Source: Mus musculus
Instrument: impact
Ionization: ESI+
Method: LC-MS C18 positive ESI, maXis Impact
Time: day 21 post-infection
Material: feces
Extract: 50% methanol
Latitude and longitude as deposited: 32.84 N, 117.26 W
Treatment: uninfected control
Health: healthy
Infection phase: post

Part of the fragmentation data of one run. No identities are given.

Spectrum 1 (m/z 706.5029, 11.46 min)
703.4796; 10000 | 438.2904; 9195 | 703.2255; 8872 | 409.2700; 8320 | 447.2948; 7485 | 467.3123; 6680 | 525.3549; 6650 | 380.2491; 5954 | 679.4601; 5915 | 621.4149; 5795 | 505.3346; 5606 | 687.1406; 5358 | 563.3775; 5308 | 496.3330; 5278

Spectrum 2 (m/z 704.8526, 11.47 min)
703.2274; 10000 | 438.2894; 5840 | 702.9736; 5776 | 701.8132; 5732 | 467.3091; 4585 | 701.4768; 4517 | 409.2686; 4409 | 496.3332; 4233 | 679.4634; 4080 | 505.3354; 3743 | 447.2942; 3608 | 525.3529; 3589 | 563.3802; 3452 | 389.2547; 3315

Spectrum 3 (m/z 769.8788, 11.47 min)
721.1660; 10000 | 721.4937; 5414 | 706.4819; 5167 | 721.8243; 5167 | 720.8321; 4086 | 706.1451; 3960 | 767.5186; 3350 | 750.5103; 3317 | 117.0943; 2645 | 753.4975; 2442 | 475.8166; 2285 | 533.8447; 2239 | 388.2521; 2020 | 417.2666; 1957

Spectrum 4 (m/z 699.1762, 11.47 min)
438.2902; 10000 | 409.2696; 8149 | 496.3335; 8003 | 696.7114; 7627 | 380.2480; 6748 | 467.3091; 5693 | 696.4642; 5347 | 438.7905; 5273 | 117.0954; 5146 | 525.3532; 5146 | 389.2509; 4829 | 554.3735; 4475 | 175.1374; 4209 | 447.2983; 4199

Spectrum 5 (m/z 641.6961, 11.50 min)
431.2798; 10000 | 638.4305; 7484 | 638.1764; 7200 | 170.0352; 6294 | 627.4212; 5803 | 638.6737; 5732 | 525.3467; 5455 | 243.9475; 5313 | 496.3372; 5313

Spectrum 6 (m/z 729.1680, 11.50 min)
706.4863; 10000 | 706.1519; 8677 | 706.8214; 7490 | 707.1573; 3323 | 707.4924; 1621 | 707.8234; 439 | 726.1609; 388 | 725.4919; 382 | 726.4876; 356 | 711.4703; 348

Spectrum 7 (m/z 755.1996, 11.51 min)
706.4860; 10000 | 706.1516; 6757 | 706.8209; 5783 | 735.8452; 4177 | 707.1599; 3616 | 735.5025; 3385 | 736.1838; 2862 | 752.8588; 1717 | 752.5232; 1627 | 679.4597; 1566 | 711.2245; 1537 | 752.1924; 1506 | 132.1065; 1416 | 424.2735; 1385

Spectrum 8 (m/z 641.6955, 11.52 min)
216.9255; 10000 | 639.4022; 9835 | 395.2549; 9064 | 621.4080; 8121 | 489.3206; 7268

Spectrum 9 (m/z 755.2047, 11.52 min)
706.4861; 10000 | 706.1504; 7358 | 706.8160; 6514 | 707.1539; 3537 | 735.5092; 3381 | 132.1077; 2633 | 751.5095; 2526 | 736.1687; 1769 | 175.1362; 1729 | 467.3125; 1719 | 438.2954; 1621 | 707.4917; 1523 | 739.7687; 1523 | 735.8373; 1503

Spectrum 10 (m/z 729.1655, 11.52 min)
706.4856; 10000 | 706.1513; 8042 | 706.8192; 6772 | 707.1544; 3022 | 707.4915; 1367 | 707.8168; 511 | 725.4893; 356

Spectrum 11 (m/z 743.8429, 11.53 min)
721.1648; 10000 | 720.8273; 7417 | 721.4970; 5156 | 721.8318; 3274 | 740.5045; 2600 | 740.1757; 2454 | 740.8410; 2417 | 741.1748; 1361 | 132.1063; 1289 | 722.1627; 1141 | 706.4856; 1131 | 86.1019; 643 | 706.1411; 592 | 740.2478; 582

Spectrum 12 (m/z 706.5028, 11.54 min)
380.2515; 10000 | 438.2902; 9866 | 467.3114; 9806 | 447.2947; 8768 | 496.3325; 8641 | 525.3546; 8618 | 679.4641; 8387 | 389.2526; 7916 | 409.2697; 7819 | 563.3774; 6901 | 505.3364; 6893 | 621.4202; 6677 | 438.7939; 5370 | 496.8345; 5250

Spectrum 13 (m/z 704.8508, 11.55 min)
409.2688; 10000 | 438.2901; 8945 | 447.2929; 8823 | 679.4600; 8789 | 496.3343; 7988 | 467.3119; 7974 | 389.2524; 7725 | 505.3361; 7056 | 525.3547; 6450 | 496.8333; 5977 | 563.3771; 5850 | 380.2476; 5825 | 621.4190; 5674 | 467.8123; 4995

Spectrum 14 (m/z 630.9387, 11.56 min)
158.9694; 10000 | 226.9551; 8664 | 629.4044; 7713

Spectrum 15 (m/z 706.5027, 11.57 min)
467.3116; 10000 | 438.2920; 9836 | 496.3348; 9774 | 679.4662; 8917 | 447.2979; 8598 | 525.3550; 7722 | 467.8154; 7247 | 505.3375; 7083 | 621.4222; 7076 | 389.2549; 6893 | 380.2514; 6647 | 563.3787; 6515 | 409.2729; 6328 | 438.7929; 6277

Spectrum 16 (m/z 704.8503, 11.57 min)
438.2911; 10000 | 679.4647; 9194 | 496.3329; 9058 | 409.2718; 8945 | 389.2547; 8589 | 467.3105; 8452 | 505.3404; 8008 | 525.3560; 7920 | 447.2960; 7891 | 380.2498; 7036 | 621.4218; 7002 | 563.3804; 6982 | 525.8568; 6348 | 554.3780; 5903

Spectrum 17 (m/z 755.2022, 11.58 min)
706.4876; 10000 | 706.8239; 5713 | 706.1573; 5280 | 707.1621; 2532 | 496.3272; 2436 | 482.3191; 2180 | 511.3361; 1699 | 438.2917; 1603 | 389.2535; 1474 | 453.2950; 1474 | 366.2376; 1458 | 424.2756; 1410 | 380.2515; 1402 | 453.8040; 1378

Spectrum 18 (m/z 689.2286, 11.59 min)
687.1436; 10000 | 687.4750; 7287 | 686.8058; 6862 | 685.9534; 1259 | 108.0897; 1071 | 496.3339; 941 | 505.3366; 929 | 685.7260; 876 | 117.0961; 859 | 166.1311; 812 | 563.3766; 659 | 621.4229; 641 | 686.2131; 636 | 137.1134; 624

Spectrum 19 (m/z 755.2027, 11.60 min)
706.4876; 10000 | 706.8252; 6453 | 706.1548; 5532 | 482.3165; 4373 | 424.2697; 3060 | 453.2988; 2589 | 438.2925; 2535 | 371.2451; 2186 | 496.3364; 2106 | 709.4676; 2044 | 389.2533; 1981 | 540.3627; 1928 | 117.0981; 1918 | 540.8657; 1892

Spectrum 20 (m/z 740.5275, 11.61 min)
721.1604; 10000 | 721.4944; 6634 | 720.8256; 6359 | 737.4904; 2628 | 721.8369; 2512 | 132.1059; 2408 | 736.9883; 1829 | 447.2944; 1557 | 373.2433; 1461 | 438.2876; 1430 | 409.2527; 1314 | 722.2267; 1293 | 389.2515; 1272 | 380.2491; 1178

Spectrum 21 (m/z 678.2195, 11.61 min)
674.7020; 10000 | 674.9481; 7174 | 675.1931; 6678 | 555.3606; 3119 | 525.3510; 3003 | 641.9396; 2653 | 468.3090; 2478 | 663.6929; 2478 | 382.2290; 2449 | 455.3077; 2449 | 417.2676; 2362 | 447.3004; 2333 | 410.2531; 2303 | 570.3822; 2274

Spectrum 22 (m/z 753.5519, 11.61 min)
706.1537; 10000 | 706.4849; 8984 | 706.8204; 4678 | 511.3368; 3140 | 707.1563; 3123 | 750.5168; 3013 | 453.2955; 2986 | 482.3166; 2725 | 467.3123; 2661 | 540.3530; 2588 | 424.2766; 2245 | 751.0131; 1973 | 709.4756; 1819 | 751.2654; 1792

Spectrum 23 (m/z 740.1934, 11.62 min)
721.1570; 10000 | 736.4961; 8912 | 737.5076; 8751 | 720.8223; 8251 | 489.3178; 5105 | 132.1027; 5044 | 721.8329; 4774 | 721.5007; 4694 | 738.5076; 3890 | 736.9774; 3850 | 460.3065; 3602 | 157.1253; 3376 | 402.2606; 3046 | 496.3298; 2963

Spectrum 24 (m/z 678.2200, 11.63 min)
675.4501; 10000 | 674.6926; 9524 | 675.2100; 7691 | 439.2882; 7630 | 388.2525; 7514 | 533.3463; 6628 | 133.0887; 6451 | 674.9433; 6035 | 663.6907; 5681 | 525.3516; 5501 | 606.3885; 5382 | 649.4500; 5266 | 409.7650; 5205 | 655.8220; 5089

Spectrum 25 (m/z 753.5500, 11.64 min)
706.4847; 10000 | 706.1491; 8833 | 706.8176; 6528 | 511.3439; 4316 | 750.5118; 3586 | 453.2960; 3535 | 750.9996; 3374 | 750.1799; 2866 | 409.2680; 2729 | 482.3140; 2681 | 540.3622; 2656 | 424.2769; 2568 | 389.2553; 2556 | 460.3048; 2507

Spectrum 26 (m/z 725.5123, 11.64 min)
706.4865; 10000 | 706.1513; 8500 | 706.8197; 6105 | 707.1538; 2475 | 721.8288; 2079 | 722.4892; 1115 | 722.1636; 1030 | 707.4860; 940 | 722.2255; 917 | 721.9748; 573 | 722.9831; 560 | 722.7317; 513 | 721.5002; 470 | 710.9728; 428

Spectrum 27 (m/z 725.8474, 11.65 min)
706.1537; 10000 | 706.4891; 9014 | 706.8224; 6641 | 707.1553; 2524 | 722.4814; 1350 | 707.4939; 1047 | 722.1646; 773 | 722.7324; 557 | 722.2346; 522 | 438.2909; 397 | 724.2546; 372 | 723.4874; 332 | 707.8169; 310

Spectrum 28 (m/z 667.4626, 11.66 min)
665.9594; 10000 | 664.4505; 6653 | 663.6955; 6560 | 226.9569; 5890 | 665.4382; 5890 | 663.9429; 4933 | 652.6919; 4583 | 664.1976; 4106 | 591.9040; 3057 | 519.3353; 2962 | 367.2278; 2707 | 533.8544; 2515 | 591.3974; 2452 | 158.9685; 2420

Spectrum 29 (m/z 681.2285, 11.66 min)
678.2050; 10000 | 678.4570; 6689 | 677.9556; 5171 | 678.7087; 3987 | 678.9614; 2144 | 679.2059; 1022 | 679.4559; 754 | 667.1976; 654 | 677.7183; 396 | 666.9540; 378 | 667.4566; 312

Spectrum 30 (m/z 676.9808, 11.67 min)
673.9343; 10000 | 674.7067; 9792 | 674.9564; 9575 | 674.4550; 8730 | 675.4550; 7833 | 540.3568; 7035 | 674.2000; 5873 | 532.6883; 5609 | 591.3844; 5609 | 117.0987; 5397 | 410.7566; 4920 | 468.3108; 4816 | 380.2399; 4762 | 431.2863; 4603

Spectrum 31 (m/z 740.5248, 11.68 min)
737.4975; 10000 | 736.9971; 6663 | 737.2497; 5625 | 402.2624; 5475 | 431.2861; 5430 | 738.5078; 5150 | 489.3276; 5073 | 496.3330; 4881 | 438.2916; 4630 | 117.0955; 4423 | 460.3072; 4392 | 736.7427; 4022 | 621.4201; 3651 | 725.8456; 3384

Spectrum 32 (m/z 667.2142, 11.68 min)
664.4354; 10000 | 663.6922; 7486 | 663.9445; 6198 | 663.4482; 5797 | 665.4524; 5062 | 664.2198; 4540 | 158.9695; 3774 | 133.0911; 3621 | 409.2652; 3282 | 439.7887; 2915 | 417.2694; 2853 | 533.3553; 2516 | 504.3282; 2486 | 505.3328; 2393

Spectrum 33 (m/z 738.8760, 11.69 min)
736.7460; 10000 | 736.9924; 6436 | 736.4989; 6396 | 737.2480; 4026 | 438.2910; 2847 | 735.5086; 2705 | 735.7507; 2460 | 431.2840; 2375 | 402.2605; 2266 | 447.2906; 2266 | 496.3363; 2081 | 525.3539; 2073 | 736.1761; 2056 | 489.3278; 2006

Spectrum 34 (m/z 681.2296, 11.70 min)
678.2068; 10000 | 678.4573; 8252 | 677.9553; 5601 | 678.7081; 5005 | 678.9625; 2341 | 679.4648; 1155 | 679.2202; 865 | 667.2013; 781 | 667.4537; 780 | 666.9523; 366 | 677.4653; 360 | 677.7213; 343

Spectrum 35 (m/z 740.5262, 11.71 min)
736.9948; 10000 | 737.5029; 9581 | 409.2695; 8627 | 467.3148; 6606 | 737.2492; 6563 | 431.2863; 6182 | 736.7458; 6010 | 460.3066; 5272 | 402.2621; 5143 | 496.8392; 5114 | 447.3003; 5057 | 489.3232; 5000 | 380.2464; 4874 | 389.2539; 4321

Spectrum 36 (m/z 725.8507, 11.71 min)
706.1550; 10000 | 706.4874; 9232 | 706.8245; 5247 | 467.3127; 1991 | 525.3599; 1941 | 496.3376; 1864 | 409.2706; 1804 | 447.3000; 1483 | 117.0967; 1410 | 438.2935; 1372 | 679.4669; 1252 | 554.3729; 1205 | 707.1564; 1183 | 380.2465; 1106

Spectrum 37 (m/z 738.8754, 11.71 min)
736.7449; 10000 | 736.9973; 5913 | 736.4954; 4670 | 737.2453; 3604 | 431.2841; 2559 | 402.2653; 2314 | 489.3276; 2125 | 373.2421; 2097 | 736.1693; 2083 | 735.5000; 2006 | 467.3155; 1985 | 723.4850; 1970 | 438.2890; 1908 | 735.8420; 1796

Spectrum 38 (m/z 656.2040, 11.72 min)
652.6843; 10000 | 652.9531; 9424 | 653.4532; 8210 | 548.3602; 6650 | 216.9289; 6245 | 653.4227; 5319 | 490.3231; 4684 | 654.4709; 4393

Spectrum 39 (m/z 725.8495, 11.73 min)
706.4818; 10000 | 706.1476; 9347 | 467.3082; 5667 | 706.8176; 5620 | 409.2684; 5531 | 496.3290; 5160 | 525.3558; 4345 | 447.2943; 4256 | 438.2895; 3993 | 505.3370; 3803 | 389.2512; 3458 | 679.4608; 3385 | 707.1547; 3040 | 467.8141; 3014

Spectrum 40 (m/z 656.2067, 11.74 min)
652.6836; 10000 | 653.4440; 9472 | 653.1799; 8224 | 653.9709; 8158 | 526.3365; 8026 | 652.9247; 7960 | 388.2445; 7301 | 519.3265; 6581 | 216.9245; 6251 | 653.7104; 5723 | 562.3826; 5132

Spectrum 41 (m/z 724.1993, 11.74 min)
721.4932; 10000 | 720.8237; 9951 | 706.4789; 8091 | 721.1597; 7695 | 438.2887; 7456 | 496.3324; 6904 | 409.2662; 6704 | 505.3351; 5664 | 679.4663; 5293 | 525.3489; 4683 | 554.3743; 4541 | 380.2507; 4326 | 721.8375; 4302 | 621.4217; 4253

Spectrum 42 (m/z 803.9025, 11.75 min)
740.1802; 10000 | 725.8239; 9054 | 740.5070; 8794 | 725.5065; 7895 | 726.5011; 6895 | 468.3023; 6422 | 755.1794; 5843 | 497.3195; 5739 | 741.1793; 5160 | 754.8487; 5160 | 549.3608; 5000 | 802.0482; 4474 | 431.2829; 4317 | 740.8500; 4264

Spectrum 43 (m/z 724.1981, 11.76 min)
721.1556; 10000 | 409.2688; 8286 | 467.3114; 8086 | 496.3333; 7964 | 438.2888; 7886 | 721.4857; 7827 | 525.3531; 7139 | 679.4569; 7090 | 621.4175; 6826 | 380.2480; 6289 | 505.3359; 6152 | 389.2506; 5664 | 554.3765; 5610 | 447.2943; 4976

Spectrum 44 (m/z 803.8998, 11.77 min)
740.5073; 10000 | 740.1787; 7741 | 725.8303; 6929 | 740.8469; 5298 | 726.1655; 5232 | 725.4908; 4702 | 518.3435; 3730 | 468.2985; 3697 | 525.8541; 3510 | 788.8679; 3415 | 797.5305; 3386 | 226.9523; 3197 | 526.3553; 3165 | 754.8414; 3165

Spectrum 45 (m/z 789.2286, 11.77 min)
740.5073; 10000 | 740.1679; 9019 | 740.8424; 8019 | 725.4956; 4770 | 725.8380; 3890 | 504.3211; 2906 | 388.2435; 2805 | 726.1559; 2786 | 496.3266; 2225 | 786.8779; 2144 | 786.1989; 1904 | 726.4989; 1864 | 446.2879; 1844 | 409.2701; 1824

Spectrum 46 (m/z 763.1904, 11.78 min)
740.5084; 10000 | 740.1735; 9082 | 740.8421; 8379 | 741.1752; 4155 | 741.5105; 1804 | 741.8494; 945 | 132.1049; 753 | 759.5170; 612 | 706.8185; 396 | 706.4764; 390 | 760.1697; 379 | 760.5159; 368

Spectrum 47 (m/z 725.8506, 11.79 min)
467.3102; 10000 | 438.2902; 9815 | 409.2695; 8828 | 496.3337; 7086 | 380.2494; 6362 | 447.2928; 6146 | 621.4189; 6082 | 679.4619; 5591 | 505.3386; 5523 | 525.3520; 5465 | 389.2530; 5343 | 554.3726; 4773 | 409.7692; 4398 | 467.8156; 4245

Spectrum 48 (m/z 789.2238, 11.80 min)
740.5191; 10000 | 725.4974; 9652 | 740.1765; 9384 | 740.8457; 7214 | 725.8298; 5712 | 741.1725; 4900 | 726.1639; 4555 | 117.0974; 3644 | 741.5059; 2931 | 496.8380; 2586 | 562.3649; 2388 | 504.3344; 2142 | 787.5418; 1945 | 562.8752; 1920

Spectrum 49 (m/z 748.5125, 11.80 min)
725.8342; 10000 | 725.5016; 9229 | 726.1699; 7559 | 726.5027; 3645 | 726.8422; 1755 | 726.1005; 381 | 745.8359; 368 | 745.5169; 338 | 744.8554; 337

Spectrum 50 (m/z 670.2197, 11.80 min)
667.2000; 10000 | 667.4482; 7095 | 666.9471; 5464 | 667.7023; 4338 | 667.9490; 1821 | 656.1932; 643 | 668.1927; 579 | 668.4518; 435 | 666.7161; 321

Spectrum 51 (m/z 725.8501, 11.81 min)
438.2897; 10000 | 467.3134; 9418 | 496.3346; 9360 | 447.2964; 7923 | 409.2711; 7906 | 380.2497; 7621 | 679.4664; 6515 | 525.3560; 6353 | 438.7926; 6027 | 563.3794; 5820 | 554.3765; 5468 | 621.4219; 5448 | 389.2554; 5384 | 505.3377; 4866

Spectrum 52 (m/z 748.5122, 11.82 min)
725.8362; 10000 | 725.5025; 8760 | 726.1702; 7104 | 726.5065; 3533 | 726.8391; 1577 | 727.1744; 831 | 745.1853; 498 | 744.8560; 406 | 745.5228; 381

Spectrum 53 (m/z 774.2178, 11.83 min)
725.8370; 10000 | 725.5018; 6766 | 726.1660; 6526 | 726.5026; 2318 | 755.1914; 1562 | 726.8443; 1479 | 772.5358; 1479 | 569.3869; 1355 | 771.5361; 1252 | 117.0955; 1241 | 770.5228; 1168 | 754.8439; 1148 | 424.2801; 1137 | 755.5286; 1097

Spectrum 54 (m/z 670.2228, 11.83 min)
667.2000; 10000 | 667.4511; 7158 | 666.9484; 5361 | 667.7018; 3750 | 667.9562; 2517 | 668.1982; 532 | 666.7109; 502 | 668.4530; 492 | 655.9419; 306

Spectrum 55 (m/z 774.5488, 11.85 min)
725.8340; 10000 | 725.5010; 6714 | 726.1686; 6556 | 726.4957; 2793 | 773.0158; 1619 | 540.3657; 1091 | 467.3152; 1054 | 438.2925; 1045 | 117.0933; 971 | 496.3280; 962 | 772.5318; 962 | 772.2326; 907 | 389.2509; 897 | 754.8493; 869

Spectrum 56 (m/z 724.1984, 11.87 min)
467.3123; 10000 | 409.2707; 8921 | 438.2899; 8638 | 447.2933; 8472 | 496.3298; 7559 | 679.4579; 5811 | 380.2475; 5693 | 505.3359; 5576 | 389.2511; 5103 | 438.7920; 4539 | 621.4189; 4377 | 496.8318; 4268 | 554.3689; 4167 | 525.3542; 4087

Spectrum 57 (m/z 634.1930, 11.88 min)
226.9545; 10000 | 631.4698; 5300 | 237.7738; 4703 | 176.0711; 4503

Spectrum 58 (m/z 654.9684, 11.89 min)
652.4433; 10000 | 158.9678; 8716 | 651.7012; 7500 | 651.9557; 6411 | 226.9529; 6348 | 525.3674; 5962 | 431.2864; 5513 | 396.2411; 5000 | 653.4628; 5000

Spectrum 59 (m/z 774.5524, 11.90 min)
725.8282; 10000 | 725.4988; 7963 | 726.1638; 7291 | 726.4990; 4397 | 409.2677; 2294 | 772.1891; 1582 | 773.0449; 1462 | 482.3157; 1442 | 438.7976; 1412 | 419.2591; 1402 | 772.0372; 1392 | 726.8311; 1373 | 511.3302; 1261 | 424.2688; 1242

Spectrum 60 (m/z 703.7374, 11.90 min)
700.4636; 10000 | 226.9528; 9913 | 701.4730; 9170 | 689.2215; 8987 | 419.2591; 8799 | 700.7188; 7410

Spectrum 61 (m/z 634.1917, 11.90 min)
631.4487; 10000 | 630.9263; 6891 | 158.9663; 5774 | 630.1715; 5340 | 632.4482; 5340

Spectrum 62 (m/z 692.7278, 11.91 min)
689.4578; 10000 | 689.7156; 8607 | 689.2075; 6471 | 656.1931; 2594 | 689.9665; 2461 | 497.3208; 2193 | 678.2084; 2193

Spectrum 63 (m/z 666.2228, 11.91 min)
663.4396; 10000 | 664.4457; 4288 | 226.9548; 3495 | 663.9515; 3469 | 612.4150; 2699 | 176.0772; 2313 | 554.3708; 2313 | 380.2476; 2120 | 117.0950; 2097 | 158.9625; 1953 | 460.2996; 1880 | 525.3535; 1856

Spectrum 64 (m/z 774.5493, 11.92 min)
726.1667; 10000 | 725.8305; 7875 | 725.4962; 6565 | 726.4991; 2639 | 773.0148; 2618 | 447.3008; 2312 | 424.2776; 2227 | 482.3191; 1975 | 540.3602; 1911 | 496.3272; 1615 | 380.7436; 1594 | 569.3769; 1594 | 389.2528; 1531 | 563.3807; 1478

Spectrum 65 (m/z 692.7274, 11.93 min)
689.4630; 10000 | 689.7103; 9564 | 689.2059; 5590 | 226.9553; 3042 | 133.0892; 2764 | 690.9666; 2764 | 468.2990; 2609 | 656.6888; 2546 | 690.2159; 2546 | 431.2708; 2515 | 670.4224; 2484 | 447.2841; 2422 | 690.5001; 2422 | 677.9509; 2360

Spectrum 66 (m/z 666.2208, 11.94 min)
663.4293; 10000 | 226.9576; 3946 | 664.4259; 3866 | 554.3712; 1894 | 438.2828; 1835 | 468.2940; 1638 | 436.2911; 1598

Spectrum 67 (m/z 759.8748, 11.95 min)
740.8499; 10000 | 740.5095; 8928 | 132.1045; 7617 | 740.1829; 7481 | 741.1899; 7412 | 621.4279; 4240 | 438.2991; 4101 | 409.2668; 4067 | 714.7385; 4067 | 431.2802; 4033 | 226.9524; 3516 | 467.3118; 3309 | 118.0885; 3241 | 725.8360; 3241

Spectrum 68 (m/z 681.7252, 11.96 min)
678.4525; 10000 | 678.7086; 8811 | 679.4653; 8207 | 678.2068; 7081 | 678.9631; 5000 | 667.4504; 3874 | 666.9497; 3416 | 677.9615; 2478 | 667.2121; 2041 | 679.2079; 1583

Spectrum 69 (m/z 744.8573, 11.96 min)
725.8337; 10000 | 725.4996; 8560 | 744.8487; 6787 | 726.1696; 6260 | 726.5025; 3113 | 741.1776; 2257 | 741.5180; 955 | 726.8284; 811 | 741.8472; 622 | 740.8460; 505 | 725.7325; 494 | 726.0320; 367 | 743.0122; 359 | 467.3089; 327

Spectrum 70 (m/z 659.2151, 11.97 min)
656.1907; 10000 | 656.4424; 7964 | 656.6948; 4580 | 655.9403; 4343 | 656.9447; 2294 | 657.1923; 769 | 645.1811; 413 | 657.4371; 302

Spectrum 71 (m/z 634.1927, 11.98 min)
226.9579; 10000 | 631.4802; 8678 | 158.9690; 6494 | 496.3379; 5287 | 90.9806; 5172 | 233.1799; 4885 | 475.3149; 4828 | 632.4562; 4483 | 630.6794; 4425

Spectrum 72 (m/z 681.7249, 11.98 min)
678.4641; 10000 | 679.4691; 6673 | 678.2134; 4562 | 678.7079; 4499 | 667.4478; 2273 | 666.2092; 2096 | 666.9510; 2031 | 677.9507; 1983 | 678.9610; 1500 | 680.2100; 1500 | 555.3590; 1402 | 117.0960; 1387 | 216.9254; 1306 | 666.7833; 1306

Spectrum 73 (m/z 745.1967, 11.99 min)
725.8343; 10000 | 725.4981; 9638 | 726.1666; 4693 | 726.5051; 3504 | 741.5102; 1222 | 726.8365; 781 | 725.7416; 500 | 742.7554; 488 | 703.4722; 345 | 742.5102; 340 | 467.3007; 319 | 742.9996; 319 | 371.2427; 307

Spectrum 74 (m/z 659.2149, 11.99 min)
656.1922; 10000 | 656.4454; 9165 | 655.9424; 5898 | 656.6924; 4907 | 656.9428; 2178 | 645.1855; 1248 | 657.1987; 1039 | 645.4387; 709 | 657.4438; 532 | 644.9379; 302

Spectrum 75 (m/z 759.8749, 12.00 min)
740.5119; 10000 | 467.3138; 6839 | 431.2823; 6376 | 757.5170; 6271 | 737.5049; 5219 | 438.2896; 4886 | 460.3053; 4857 | 679.4595; 4625 | 496.3326; 4394 | 563.3741; 4318 | 226.9543; 4242 | 547.3704; 4011 | 525.3488; 3883 | 447.2982; 3805

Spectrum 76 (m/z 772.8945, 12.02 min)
725.8286; 10000 | 726.1602; 6343 | 725.4973; 3525 | 453.2906; 2820 | 744.8383; 2737 | 496.3369; 2656 | 540.3613; 2458 | 482.3113; 2394 | 769.5195; 2377 | 769.2269; 2083 | 769.8648; 1935 | 186.1269; 1902 | 729.5026; 1902 | 226.9528; 1770

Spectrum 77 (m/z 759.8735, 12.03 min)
431.2849; 10000 | 380.2482; 7476 | 460.3070; 7386 | 409.2730; 7354 | 438.2898; 7053 | 737.5061; 6778 | 547.3564; 6624 | 467.3113; 6384 | 518.3494; 6201 | 740.5145; 6201 | 431.7839; 5807 | 373.2404; 5685 | 496.3311; 5320 | 554.3706; 5259

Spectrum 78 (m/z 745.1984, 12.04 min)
725.8372; 10000 | 725.5012; 8044 | 726.1691; 7516 | 726.5010; 2651 | 743.0107; 1526 | 389.2541; 1113 | 743.5034; 1095 | 467.3146; 1023 | 554.3781; 997 | 742.5135; 967 | 496.3373; 899 | 409.2753; 891 | 742.7611; 869 | 438.2892; 857

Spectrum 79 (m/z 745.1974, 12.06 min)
725.4996; 10000 | 725.8324; 7459 | 726.1700; 6763 | 726.5038; 3242 | 496.3282; 2922 | 467.3102; 2387 | 409.2739; 2222 | 525.3525; 2067 | 380.2522; 2001 | 438.2900; 1908 | 743.2488; 1869 | 447.2933; 1798 | 737.5060; 1798 | 743.0064; 1626

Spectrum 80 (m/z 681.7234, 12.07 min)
679.4701; 10000 | 678.2060; 5160 | 678.4459; 3883 | 667.1962; 3275 | 540.3631; 3166 | 666.4565; 3036 | 216.9263; 2841 | 670.9560; 2754 | 677.9658; 2516 | 678.7121; 2450 | 439.2886; 2430 | 666.2081; 2364 | 678.1613; 2321 | 666.7028; 2212

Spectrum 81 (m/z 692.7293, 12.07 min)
409.2717; 10000 | 226.9544; 9772 | 670.9611; 9399 | 671.2016; 7894 | 681.9579; 7894 | 612.9117; 7369 | 216.9226; 7217 | 690.4952; 6616 | 176.0681; 6091

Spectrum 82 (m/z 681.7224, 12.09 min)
679.4531; 10000 | 678.2110; 5067 | 665.9610; 2622 | 670.4462; 2606 | 678.4631; 2491 | 216.9255; 2279 | 666.2175; 2016 | 666.4543; 1901 | 526.3481; 1804 | 670.9479; 1788 | 678.7087; 1705 | 438.2952; 1639 | 99.0856; 1623 | 599.3833; 1591

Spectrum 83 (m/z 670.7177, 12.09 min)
667.1971; 10000 | 656.1913; 5623 | 667.4464; 4843 | 216.9255; 4698 | 226.9556; 4179 | 667.6966; 4151 | 158.9672; 4036 | 381.2470; 4036 | 613.4006; 3660 | 533.3544; 3372 | 461.2930; 3344 | 591.3940; 3256 | 432.2771; 3083 | 475.3093; 2968

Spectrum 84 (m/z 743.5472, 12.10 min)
740.4973; 10000 | 740.2446; 6094 | 740.7498; 4009 | 739.9991; 3206 | 725.8331; 3091 | 725.4985; 2856 | 740.1788; 2642 | 740.8450; 1985 | 740.9985; 1973 | 496.3295; 1893 | 409.2721; 1735 | 726.1697; 1726 | 447.2939; 1671 | 467.3111; 1536

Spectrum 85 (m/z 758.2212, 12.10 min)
740.2466; 10000 | 740.4913; 8555 | 754.5153; 7173 | 740.7446; 6821 | 740.0016; 6777 | 754.7594; 5327 | 489.3231; 5220 | 438.2915; 5088 | 460.3009; 5088 | 723.4859; 4846 | 380.2478; 4583 | 467.3144; 4583 | 186.1321; 4429 | 737.4987; 4429

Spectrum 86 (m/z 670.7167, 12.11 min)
667.1927; 10000 | 667.4523; 4777 | 158.9659; 3538 | 446.2878; 3442 | 453.3039; 2904 | 668.4533; 2904 | 226.9569; 2669 | 526.3431; 2600 | 133.0898; 2530 | 668.9600; 2506 | 591.4003; 2460 | 216.9250; 2295 | 634.1741; 2225 | 591.8962; 2201

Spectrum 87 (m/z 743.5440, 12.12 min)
740.4985; 10000 | 740.2472; 9219 | 740.7441; 5718 | 739.9960; 4175 | 741.0002; 3518 | 740.8434; 2448 | 725.4935; 2428 | 740.1779; 2421 | 438.2897; 2413 | 467.3110; 2354 | 496.3305; 2100 | 525.3503; 2048 | 725.8338; 1951 | 447.2941; 1809

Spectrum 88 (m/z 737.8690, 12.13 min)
467.3081; 10000 | 409.2704; 8442 | 525.3530; 7847 | 496.3323; 6348 | 467.8142; 5337 | 438.7952; 5049 | 447.2965; 5015 | 554.3755; 4968 | 438.2906; 4897 | 409.7710; 4158 | 380.2487; 3967 | 496.8311; 3850 | 226.9540; 3425 | 717.9903; 3425

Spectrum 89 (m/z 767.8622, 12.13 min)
745.1826; 10000 | 744.8483; 9082 | 745.5141; 6948 | 745.8485; 3560 | 746.1824; 1401 | 765.5115; 505 | 746.5164; 471 | 226.9544; 414 | 765.0117; 337

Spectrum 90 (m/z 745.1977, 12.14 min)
725.4954; 10000 | 496.3307; 9607 | 725.8339; 8871 | 729.2372; 8029 | 409.2712; 7693 | 737.5034; 7182 | 743.4994; 7121 | 729.4910; 7029 | 726.1719; 6925 | 525.3564; 6607 | 743.0093; 6225 | 743.2578; 6121 | 679.4628; 6093 | 186.1281; 5782

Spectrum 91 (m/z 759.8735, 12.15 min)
740.2404; 10000 | 740.4860; 7846 | 745.1775; 6287 | 409.2703; 3949 | 226.9541; 3894 | 744.8377; 3816 | 467.3122; 3625
